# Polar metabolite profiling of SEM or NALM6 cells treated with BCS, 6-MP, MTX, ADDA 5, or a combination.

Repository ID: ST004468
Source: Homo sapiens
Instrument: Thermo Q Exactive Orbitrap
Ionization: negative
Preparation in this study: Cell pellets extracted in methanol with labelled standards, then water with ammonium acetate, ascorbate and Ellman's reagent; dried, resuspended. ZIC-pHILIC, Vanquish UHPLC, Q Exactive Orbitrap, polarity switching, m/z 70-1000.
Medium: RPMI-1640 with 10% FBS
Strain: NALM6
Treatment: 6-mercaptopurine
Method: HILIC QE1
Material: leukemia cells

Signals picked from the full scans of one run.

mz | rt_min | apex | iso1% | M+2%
277.962 | 3.20 | 1.4e6 | - | -
220.974 | 3.20 | 1.3e6 | - | -
290.958 | 3.20 | 1.2e6 | - | -
295.972 | 3.20 | 1.1e6 | - | -
243.991 | 3.20 | 1.0e6 | - | -
246.970 | 3.20 | 1.0e6 | - | -
577.271 | 3.20 | 9.7e5 | - | -
345.002 | 3.20 | 8.9e5 | - | -
337.981 | 3.20 | 8.6e5 | - | -
275.014 | 3.20 | 8.6e5 | - | -
224.998 | 3.20 | 7.8e5 | - | -
308.960 | 3.20 | 5.6e5 | - | -
394.758 | 3.22 | 9.8e5 | - | -
98.991 | 3.23 | 2.4e6 | - | -
197.481 | 3.23 | 2.2e6 | - | -
111.986 | 3.23 | 1.8e6 | - | -
304.979 | 3.26 | 5.3e6 | 13 | -
275.973 | 3.26 | 4.2e6 | - | -
197.977 | 3.26 | 3.9e6 | - | -
257.872 | 3.26 | 3.3e6 | - | -
234.970 | 3.26 | 3.1e6 | - | -
228.997 | 3.26 | 2.9e6 | 27 | -
258.096 | 3.26 | 2.6e6 | - | -
225.997 | 3.26 | 2.5e6 | - | -
258.008 | 3.26 | 2.4e6 | - | -
352.981 | 3.26 | 2.2e6 | - | -
235.978 | 3.26 | 1.8e6 | - | -
274.001 | 3.26 | 1.6e6 | - | -
242.005 | 3.26 | 1.4e6 | - | -
367.007 | 3.26 | 1.4e6 | - | -
380.987 | 3.26 | 1.2e6 | - | -
237.977 | 3.26 | 1.2e6 | - | -
351.012 | 3.26 | 1.1e6 | - | -
198.986 | 3.26 | 1.1e6 | - | -
99.009 | 3.26 | 8.4e5 | - | -
339.084 | 3.26 | 7.8e5 | - | -
168.013 | 3.26 | 7.7e5 | - | -
286.972 | 3.26 | 6.5e5 | - | -
366.979 | 3.30 | 1.1e6 | - | -
261.661 | 3.30 | 9.2e5 | - | -
257.952 | 3.30 | 7.2e5 | - | -
136.041 | 3.31 | 6.7e5 | - | -
319.970 | 3.36 | 7.3e6 | - | -
193.008 | 3.36 | 6.6e6 | - | -
230.982 | 3.36 | 6.0e6 | - | -
123.057 | 3.36 | 5.9e6 | - | -
228.979 | 3.36 | 5.2e6 | - | -
277.996 | 3.36 | 5.1e6 | 10 | -
321.985 | 3.36 | 4.2e6 | - | -
520.964 | 3.36 | 3.1e6 | - | -
274.985 | 3.36 | 2.5e6 | - | -
135.030 | 3.36 | 2.2e6 | - | -
378.988 | 3.36 | 1.8e6 | - | -
258.999 | 3.36 | 1.5e6 | - | -
230.994 | 3.36 | 1.5e6 | - | -
395.176 | 3.36 | 1.4e6 | - | -
335.017 | 3.36 | 1.4e6 | - | -
263.972 | 3.36 | 1.3e6 | - | -
220.974 | 3.36 | 1.3e6 | - | -
288.976 | 3.36 | 1.2e6 | - | -
111.009 | 3.36 | 1.2e6 | - | -
229.016 | 3.36 | 1.1e6 | - | -
302.015 | 3.36 | 1.1e6 | - | -
576.769 | 3.36 | 1.1e6 | - | -
228.008 | 3.36 | 1.0e6 | - | -
261.958 | 3.36 | 9.9e5 | - | -
151.994 | 3.36 | 9.9e5 | - | -
231.954 | 3.36 | 9.2e5 | - | -
183.013 | 3.36 | 8.5e5 | - | -
237.977 | 3.36 | 8.1e5 | - | -
310.987 | 3.36 | 8.0e5 | - | -
286.972 | 3.36 | 7.9e5 | - | -
275.013 | 3.36 | 7.8e5 | - | -
244.008 | 3.36 | 7.5e5 | - | -
255.234 | 3.36 | 7.3e5 | - | -
345.002 | 3.36 | 7.3e5 | - | -
199.991 | 3.36 | 7.1e5 | - | -
287.997 | 3.36 | 7.0e5 | - | -
221.982 | 3.36 | 6.9e5 | - | -
243.990 | 3.39 | 3.1e6 | - | -
261.966 | 3.41 | 3.4e6 | - | -
366.970 | 3.41 | 2.2e6 | - | -
476.956 | 3.41 | 2.2e6 | - | -
277.962 | 3.41 | 1.7e6 | - | -
261.990 | 3.41 | 7.7e5 | - | -
115.004 | 3.44 | 7.0e6 | - | -
492.933 | 3.49 | 4.8e6 | - | -
458.910 | 3.49 | 3.7e6 | - | -
364.992 | 3.49 | 2.6e6 | - | -
520.964 | 3.49 | 1.3e6 | - | -
644.946 | 3.49 | 8.2e5 | - | -
365.975 | 3.50 | 5.9e6 | - | -
234.970 | 3.50 | 5.1e6 | - | -
277.976 | 3.50 | 4.9e6 | - | -
260.970 | 3.50 | 4.8e6 | - | -
135.057 | 3.50 | 4.0e6 | - | -
225.997 | 3.50 | 3.5e6 | - | -
277.944 | 3.50 | 3.1e6 | - | -
290.980 | 3.50 | 2.3e6 | - | -
256.975 | 3.50 | 2.2e6 | - | -
